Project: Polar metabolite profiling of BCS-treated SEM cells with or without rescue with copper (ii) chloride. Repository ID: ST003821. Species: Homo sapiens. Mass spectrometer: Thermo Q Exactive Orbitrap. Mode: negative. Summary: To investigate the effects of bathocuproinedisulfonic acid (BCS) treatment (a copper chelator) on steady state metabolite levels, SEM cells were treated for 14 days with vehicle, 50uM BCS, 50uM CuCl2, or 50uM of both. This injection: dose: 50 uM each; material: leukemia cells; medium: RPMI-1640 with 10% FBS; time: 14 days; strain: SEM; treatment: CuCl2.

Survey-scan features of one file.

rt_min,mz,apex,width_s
8.26,380.986,2.5e6,10
8.26,277.037,2.3e6,9
8.29,197.987,1.6e7,10
8.29,320.998,1.0e7,7
8.29,235.046,2.2e6,10
8.29,217.048,2.0e6,9
8.31,96.970,1.0e7,10
8.31,133.014,7.6e6,12
8.31,293.052,6.0e6,8
8.31,239.004,4.0e6,6
8.31,269.014,3.4e6,6
8.31,259.046,2.0e6,9
8.33,279.071,3.0e6,10
8.33,129.019,4.4e7,7
8.33,191.020,3.2e7,7
8.33,101.024,9.4e6,7
8.33,145.014,4.2e6,9
8.33,190.036,4.0e6,7
8.33,85.029,3.0e6,9
8.33,87.009,2.6e6,22
8.35,383.047,4.6e6,6
8.36,335.043,2.5e7,7
8.36,363.038,1.2e7,6
8.36,365.054,7.5e6,6
8.36,334.047,6.5e6,7
8.36,391.033,3.8e6,5
8.36,161.009,3.7e6,24
8.36,362.042,2.8e6,6
8.36,355.052,2.8e6,7
8.36,219.051,2.5e6,15
8.46,94.981,8.0e6,18
8.51,231.051,2.7e6,9
8.56,115.004,3.3e6,16
8.58,309.064,4.9e6,9
8.58,337.059,4.2e6,9
8.58,237.062,2.3e6,13
8.65,369.085,3.4e6,9
8.66,195.051,1.1e7,12
8.66,165.032,3.9e6,6
8.68,129.019,5.7e6,4
8.71,165.040,7.3e8,13
8.71,339.074,2.6e8,12
8.71,338.078,6.7e7,12
8.71,331.089,1.2e7,10
8.71,75.009,6.9e6,31
8.71,353.071,5.2e6,14
8.71,373.045,3.9e6,9
8.71,355.034,2.0e6,8
8.76,165.034,4.4e6,10
8.78,130.051,4.1e6,13
8.80,422.143,2.1e6,8
8.85,171.006,4.0e6,12
8.85,168.012,4.0e6,24
8.85,318.096,2.6e6,10
8.88,307.048,5.8e6,15
8.88,245.030,3.1e6,17
8.88,365.054,2.3e6,12
8.90,425.094,2.2e6,9
8.95,259.046,9.6e6,10
9.00,124.007,2.4e7,13
9.05,133.014,2.2e6,36
9.12,163.025,9.7e6,12
9.15,145.062,3.3e7,12
9.15,127.051,2.4e6,10
9.20,323.062,5.3e6,12
9.22,662.104,2.8e6,9
9.30,131.046,8.1e6,12
9.37,161.046,3.2e6,9
9.45,188.057,3.0e6,10
9.52,229.977,5.0e6,9
9.52,182.010,6.3e6,10
9.55,331.072,3.4e6,39
9.55,290.052,2.0e6,12
9.57,146.046,2.1e8,10
9.57,128.035,2.8e7,10
9.57,315.082,5.0e6,10
9.57,152.060,4.6e6,10
9.57,129.019,3.3e6,31
9.57,102.056,3.0e6,10
9.60,214.049,5.3e6,10
9.65,96.970,4.1e6,4
9.67,160.025,3.6e6,28
9.67,247.046,3.0e6,12
9.74,174.041,2.5e7,9
9.74,182.059,1.2e7,13
9.74,96.970,9.7e6,12
9.74,244.059,8.0e6,13
9.79,132.030,4.3e6,12
9.79,137.041,3.6e6,10
9.89,277.944,6.4e6,12
9.94,153.997,3.2e7,13
9.94,506.058,7.9e6,10
9.94,75.009,7.1e6,27
9.94,307.065,3.0e6,10
9.96,503.055,6.7e7,12
9.96,304.061,2.6e7,10
9.97,197.987,1.8e7,16
9.97,171.006,8.2e6,10
9.97,87.009,8.1e6,9
10.06,391.033,8.1e6,21
10.06,99.009,2.9e6,6
10.09,191.020,5.3e7,21
10.09,209.030,1.8e7,21
10.09,85.029,2.8e6,21
10.11,401.058,1.2e7,19
10.11,383.047,7.9e6,21
10.11,428.057,2.2e6,18
10.11,147.030,4.6e7,21
10.11,129.019,3.2e7,21
10.11,87.009,1.2e7,7
10.11,419.068,8.2e6,17
10.11,111.009,4.9e6,24
10.11,408.047,4.8e6,19
10.14,99.009,2.7e6,10
10.16,427.054,1.5e7,18
10.16,426.057,4.1e6,18
10.16,117.019,3.5e6,9
10.18,409.044,2.0e7,19
10.19,426.023,2.9e6,13
10.21,87.009,1.1e7,9
10.26,606.075,1.1e7,10
10.29,94.981,9.6e6,105
10.39,245.971,2.3e7,12
10.39,101.024,4.4e6,12
10.41,145.014,1.2e7,12
10.41,75.009,6.2e6,33
10.56,103.004,2.5e6,12
10.66,179.056,2.7e7,14
10.66,105.019,1.0e7,12
10.66,365.054,3.6e6,7
10.69,94.981,8.6e6,116
10.69,134.018,3.2e6,6
10.69,363.002,2.1e6,6
10.71,321.064,2.5e6,6
10.71,319.012,2.6e6,8
10.74,163.025,3.8e6,18
10.76,133.014,8.3e7,12
10.76,115.004,6.1e6,12
10.78,275.022,3.2e6,6
10.91,229.035,3.0e6,9
10.93,247.046,3.7e6,6
10.94,217.035,2.0e6,14
11.01,393.012,3.9e6,15
11.04,135.030,8.8e7,16
11.04,423.023,5.5e7,10
11.04,207.015,2.2e7,15
11.04,422.027,1.3e7,11
11.04,75.009,5.4e6,32
11.04,136.033,4.0e6,13
11.11,565.049,7.0e6,12
11.16,505.988,2.3e7,13
11.16,527.957,6.5e6,13
11.16,261.949,3.6e6,15
11.16,75.009,5.2e6,82
11.18,263.475,3.6e6,13
11.49,118.999,1.5e7,11
11.52,149.009,6.2e6,11
11.54,245.030,5.3e6,12
11.69,88.988,2.7e6,5
11.69,283.264,2.1e6,3
11.79,88.988,6.2e7,15
11.82,288.950,8.6e6,17
11.82,287.953,2.2e6,17
11.84,220.940,7.6e6,11
11.84,210.972,7.4e6,15
11.84,148.955,2.2e6,12
11.86,298.917,4.3e6,8
11.89,88.988,5.7e7,6
12.10,96.960,2.7e6,11
12.17,482.961,6.0e6,12
12.20,191.020,4.9e7,15
12.20,111.009,3.0e6,15
12.20,173.009,2.3e6,6
12.43,458.903,2.7e6,27
12.45,197.987,2.4e8,15
12.45,153.997,5.5e7,15
12.45,123.999,8.5e6,14
12.45,106.996,3.6e6,11
12.48,152.989,2.1e6,17
12.55,94.981,6.8e6,21
12.55,75.009,4.2e6,117
13.19,94.981,6.5e6,6
13.31,94.981,6.6e6,21
13.85,94.981,6.5e6,36
13.92,320.063,2.7e7,9
13.92,302.052,1.3e7,9
13.92,240.052,2.6e6,9
14.43,94.981,6.7e6,14
14.43,194.906,5.3e6,59
14.43,116.929,2.5e6,35
14.53,173.104,4.6e6,21
14.53,183.113,2.2e6,21
14.86,75.009,3.0e6,9
15.03,75.009,2.9e6,56
15.09,94.981,6.2e6,6
15.11,172.958,3.6e6,88
15.14,94.981,6.3e6,23
15.49,410.960,4.3e6,16
15.59,94.981,6.3e6,9
15.90,172.958,3.2e6,105
16.00,94.981,6.0e6,14
16.33,94.981,6.1e6,23
16.64,94.981,6.0e6,14
16.87,94.981,5.8e6,6
17.22,94.981,6.1e6,26
17.40,172.958,3.2e6,29
17.53,94.981,5.5e6,9
17.68,94.981,5.9e6,14
17.76,172.958,2.4e6,29
17.94,94.981,5.7e6,11
18.42,94.981,6.0e6,23
18.49,100.986,2.1e7,13
18.52,206.950,2.0e7,26
18.52,140.978,1.9e7,29
18.52,312.914,1.7e7,23
18.52,166.957,1.1e7,29
18.52,546.824,9.1e6,19
18.52,685.779,3.4e6,20
18.52,738.760,3.0e6,18
18.52,270.942,2.3e6,22
18.52,246.942,2.1e6,22
18.54,162.960,1.1e8,26
18.54,334.896,6.7e7,22
18.54,440.861,2.8e7,19
18.54,665.781,3.7e6,19
18.54,96.988,3.5e6,26
18.54,144.975,3.2e6,31
18.54,202.953,2.8e6,26
18.54,314.900,2.3e6,18
18.56,268.924,2.5e7,23
18.56,347.886,2.4e7,19
18.56,367.882,2.0e7,19
18.57,100.986,2.1e7,21
18.57,506.832,1.7e7,19
18.57,184.968,1.5e7,29
18.59,612.800,1.5e7,19
18.59,348.388,2.1e6,18
18.59,228.932,1.1e8,24
18.59,400.868,7.0e7,22
18.59,294.904,5.1e7,22
18.59,188.939,4.0e7,26
18.59,824.730,1.0e7,20
18.59,718.764,6.8e6,19
18.59,559.816,4.5e6,18
18.59,930.694,4.5e6,20
18.59,632.796,3.8e6,18
18.59,272.922,3.0e6,22
18.59,771.749,2.9e6,19
18.59,204.971,2.4e6,26
18.59,579.812,2.3e6,19
18.59,791.744,2.2e6,20
18.59,401.370,2.0e6,18
18.61,122.968,3.4e7,29
18.86,94.981,5.8e6,41
19.00,244.906,2.2e6,11
19.01,204.913,3.3e6,14
19.14,220.887,4.4e6,22
19.21,72.970,3.3e6,12
19.24,160.950,4.8e6,29
19.26,236.861,7.6e6,19
19.26,198.905,2.1e6,21
19.26,95.986,2.1e6,26
19.29,116.960,1.3e7,27
19.54,94.981,4.9e6,9
19.80,94.981,4.9e6,12
